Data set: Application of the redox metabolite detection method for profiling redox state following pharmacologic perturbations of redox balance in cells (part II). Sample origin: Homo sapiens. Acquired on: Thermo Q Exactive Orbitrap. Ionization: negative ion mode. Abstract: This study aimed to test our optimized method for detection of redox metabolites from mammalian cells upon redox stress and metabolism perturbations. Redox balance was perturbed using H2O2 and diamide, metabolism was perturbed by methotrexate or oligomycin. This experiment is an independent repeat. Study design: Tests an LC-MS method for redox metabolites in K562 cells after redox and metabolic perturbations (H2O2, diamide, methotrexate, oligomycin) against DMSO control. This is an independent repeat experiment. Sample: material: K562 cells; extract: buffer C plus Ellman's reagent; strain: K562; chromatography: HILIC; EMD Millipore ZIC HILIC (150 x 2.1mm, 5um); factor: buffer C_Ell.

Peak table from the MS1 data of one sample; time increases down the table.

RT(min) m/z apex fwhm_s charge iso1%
18.90 102.990 3.1e5 28 - -
18.90 256.927 3.0e5 21 - -
18.90 237.932 2.5e5 6 - -
18.90 343.897 2.4e5 6 - -
18.90 389.878 1.8e5 11 - -
18.90 482.872 1.3e5 6 - -
18.90 418.868 1.2e5 11 - -
18.90 303.902 1.1e5 13 - -
18.92 683.443 2.4e5 31 - -
18.94 163.964 4.8e5 26 - -
18.94 228.941 3.7e5 15 - -
18.94 508.836 3.2e5 16 - -
18.94 294.887 2.9e5 19 - -
18.94 293.176 1.4e5 6 - -
18.94 328.879 1.2e5 11 - -
18.97 348.388 8.1e5 21 - -
18.97 970.688 8.0e5 15 - -
18.97 402.873 7.9e5 21 - -
18.97 453.850 6.6e5 17 - -
18.97 950.692 6.0e5 11 - -
18.97 295.405 5.4e5 6 - -
18.97 228.944 5.2e5 19 - -
18.97 666.282 3.9e5 10 - -
18.97 202.953 3.8e5 19 - -
18.97 270.942 3.8e5 11 - -
18.97 580.314 3.2e5 17 2 77
18.97 171.961 3.2e5 23 - -
18.97 686.281 2.8e5 16 - -
18.97 633.297 2.6e5 16 2 85
18.97 560.317 2.6e5 18 - -
18.97 613.301 2.2e5 22 - -
18.97 376.907 2.1e5 14 - -
18.97 91.639 2.1e5 15 - -
18.97 91.638 2.0e5 15 - -
18.97 296.919 1.8e5 14 - -
18.97 100.002 1.7e5 19 - -
18.97 103.412 1.5e5 9 - -
18.97 335.398 1.4e5 11 - -
18.97 352.863 1.4e5 6 - -
18.97 303.909 1.4e5 9 - -
18.99 652.791 7.3e5 17 - -
18.99 692.785 1.0e5 17 - -
18.99 683.778 5.7e4 34 - -
19.01 145.984 9.5e5 26 - -
19.01 791.744 8.2e5 23 - -
19.01 526.828 7.7e5 12 - -
19.01 844.728 5.9e5 21 - -
19.01 908.711 5.4e5 19 - -
19.01 864.724 5.4e5 19 - -
19.01 877.712 5.1e5 32 - -
19.01 480.853 4.9e5 13 - -
19.01 983.676 4.2e5 9 - -
19.01 82.975 4.0e5 17 - -
19.01 164.964 3.7e5 28 - -
19.01 758.758 3.5e5 17 - -
19.01 416.900 1.9e5 13 - -
19.01 222.915 1.7e5 6 - -
19.01 648.121 1.6e5 4 - -
19.01 286.891 1.5e5 6 - -
19.01 306.922 1.5e5 6 - -
19.03 277.925 3.5e5 19 - -
19.03 696.774 1.3e5 29 - -
19.05 401.370 8.7e5 19 - -
19.05 246.942 7.1e5 25 - -
19.05 484.850 7.0e5 21 - -
19.05 368.384 6.6e5 19 1 14
19.05 897.708 4.8e5 30 - -
19.05 310.935 2.1e5 19 - -
19.05 400.896 1.9e5 15 - -
19.05 334.913 1.7e5 9 - -
19.05 334.917 1.7e5 13 - -
19.05 362.892 1.6e5 18 - -
19.05 686.781 1.6e5 21 - -
19.05 468.856 1.6e5 13 - -
19.05 294.882 1.3e5 4 - -
19.05 246.930 1.1e5 9 - -
19.05 264.908 9.7e4 6 - -
19.05 312.924 8.5e4 11 - -
19.08 80.012 8.3e5 23 - -
19.08 124.972 5.0e5 26 - -
19.08 188.930 4.0e5 11 - -
19.08 204.971 3.9e5 17 - -
19.08 208.954 2.1e5 23 - -
19.08 402.884 1.2e5 11 - -
19.08 478.857 1.2e5 11 - -
19.08 229.024 1.0e5 4 - -
19.08 364.874 9.8e4 6 - -
19.08 394.852 9.0e4 6 - -
19.08 697.108 8.5e4 11 - -
19.08 344.878 7.3e4 9 - -
19.12 75.009 1.6e5 11 - -
19.12 654.790 1.3e5 17 - -
19.12 224.916 8.4e4 12 - -
19.12 230.928 8.3e4 6 - -
19.12 246.898 7.3e4 9 - -
19.15 129.019 2.2e5 22 - -
19.15 266.929 1.7e5 19 - -
19.15 873.384 1.4e5 15 - -
19.15 200.957 1.4e5 24 - -
19.15 228.947 1.2e5 6 - -
19.15 226.018 9.3e4 6 - -
19.15 438.866 9.2e4 11 - -
19.15 356.905 8.2e4 6 - -
19.15 352.895 7.7e4 6 - -
19.15 256.236 7.2e4 9 - -
19.15 346.915 5.9e4 4 - -
19.19 895.373 1.3e5 13 - -
19.19 468.856 9.0e4 6 - -
19.19 262.907 8.8e4 7 - -
19.19 264.908 6.4e4 14 - -
19.19 336.891 6.4e4 6 - -
19.19 436.845 5.8e4 6 - -
19.22 222.915 1.1e5 23 - -
19.22 838.062 1.1e5 13 - -
19.22 772.250 8.5e4 13 - -
19.22 134.986 7.7e4 20 - -
19.26 983.677 2.0e5 17 - -
19.26 683.272 7.7e4 29 - -
19.26 984.179 5.5e4 9 - -
19.30 117.019 1.7e5 81 - -
19.30 754.087 1.1e5 13 - -
19.30 789.409 8.0e4 11 - -
19.30 205.160 6.9e4 28 - -
19.30 163.062 6.0e4 28 - -
19.33 860.053 1.6e5 13 - -
19.33 802.740 1.2e5 13 - -
19.33 732.095 1.1e5 11 - -
19.33 140.966 7.6e4 20 - -
19.33 157.087 7.1e4 13 - -
19.33 130.051 6.0e4 31 - -
19.37 156.943 1.6e5 30 - -
19.37 878.713 6.8e4 9 - -
19.40 116.960 3.6e5 7 - -
19.42 620.786 1.2e5 7 - -
19.42 587.799 1.0e5 7 1 21
19.42 640.782 1.0e5 9 - -
19.42 693.766 9.6e4 6 1 36
19.42 673.770 8.8e4 8 - -
19.42 311.169 6.9e4 31 - -
19.42 567.802 6.6e4 7 - -
19.44 408.856 3.6e5 5 1 11
19.44 94.993 2.9e5 54 - -
19.44 355.873 2.6e5 7 1 10
19.44 628.773 2.4e5 7 - -
19.44 522.806 2.3e5 8 - -
19.44 375.870 1.8e5 8 - -
19.44 648.769 1.1e5 5 - -
19.44 681.757 8.6e4 4 - -
19.44 595.786 5.7e4 7 - -
19.46 456.835 3.2e5 8 - -
19.46 562.800 1.5e5 8 1 10
19.46 603.772 6.2e4 4 - -
19.48 416.843 6.9e5 7 1 6
19.48 91.022 6.8e5 15 - -
19.48 310.878 6.4e5 9 1 3
19.48 350.871 5.6e5 8 1 5
19.48 644.747 1.5e5 5 - -
19.48 424.829 1.4e5 6 1 20
19.48 578.774 1.1e5 7 - -
19.48 363.860 1.0e5 7 - -
19.48 371.847 9.2e4 4 - -
19.48 383.856 8.1e4 5 - -
19.48 133.087 5.8e4 33 - -
19.50 244.906 1.0e6 10 1 3
19.50 432.817 4.0e5 7 - -
19.50 472.809 1.9e5 7 - -
19.50 538.780 1.5e5 6 - -
19.51 326.852 6.1e5 7 1 2
19.51 366.845 4.3e5 7 1 4
19.51 554.756 1.8e5 4 - -
19.51 488.783 1.6e5 6 - -
19.51 676.697 1.1e5 4 - -
19.51 660.721 9.5e4 5 - -
19.51 594.748 7.5e4 7 - -
19.51 176.028 6.3e4 24 - -
19.51 170.997 6.1e4 22 - -
19.51 222.924 5.8e4 13 - -
19.51 190.036 5.7e4 15 - -
19.53 448.790 3.2e5 7 1 11
19.53 570.729 1.3e5 7 - -
19.53 610.724 6.2e4 6 - -
19.55 260.880 1.0e6 10 - -
19.55 94.981 9.5e5 35 - -
19.55 382.819 3.4e5 8 - -
19.55 504.757 1.5e5 5 - -
19.55 178.934 1.4e5 15 - -
19.55 262.878 1.3e5 10 - -
19.55 586.704 1.3e5 6 - -
19.55 456.777 7.0e4 3 - -
19.55 384.817 6.9e4 8 - -
19.55 626.697 6.3e4 5 - -
19.55 304.870 6.3e4 9 - -
19.55 466.762 6.3e4 7 - -
19.55 135.971 6.0e4 26 - -
19.57 342.826 5.7e5 10 1 6
19.57 464.764 2.4e5 8 - -
19.59 398.793 4.3e5 11 1 3
19.59 156.952 3.3e5 26 - -
19.59 480.738 3.3e5 10 - -
19.59 200.942 2.6e5 26 - -
